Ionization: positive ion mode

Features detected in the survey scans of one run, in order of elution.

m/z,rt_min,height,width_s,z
298.849,0.68,1.4e1,12,-
127.024,0.73,2.6e1,4,-
282.052,0.73,1.0e1,9,-
263.086,0.95,2.0e1,7,-
261.034,0.97,2.1e1,7,-
230.987,1.02,2.2e1,10,-
195.934,1.02,1.9e1,8,-
288.920,1.04,3.1e1,7,-
360.947,1.04,1.8e1,9,-
393.968,1.04,1.1e1,7,-
128.029,1.07,1.4e1,9,-
322.975,1.09,1.5e1,5,-
157.973,1.09,1.2e1,7,-
129.020,1.09,1.1e1,11,-
271.967,1.11,3.1e1,5,-
172.977,1.11,2.8e1,12,-
229.959,1.11,2.4e1,14,-
142.962,1.11,2.1e1,8,-
227.979,1.11,1.9e1,7,-
157.009,1.11,1.9e1,13,-
126.971,1.12,3.1e1,8,-
366.974,1.12,2.4e1,5,-
281.045,1.12,2.1e1,5,-
298.087,1.12,1.7e1,11,-
137.964,1.12,1.7e1,19,-
296.995,1.12,1.3e1,6,-
102.966,1.12,1.2e1,16,-
277.027,1.14,2.1e1,6,-
159.971,1.14,1.2e1,15,-
116.965,1.14,1.2e1,6,-
364.961,1.16,1.6e1,6,-
285.916,1.16,6.8e0,7,-
187.979,1.17,2.6e1,17,-
157.979,1.17,2.0e1,8,-
140.951,1.19,2.8e1,9,-
128.951,1.21,2.2e1,15,-
148.063,1.21,8.0e0,6,-
271.970,1.22,2.4e1,14,-
113.963,1.22,2.0e1,11,-
273.973,1.22,1.9e1,7,-
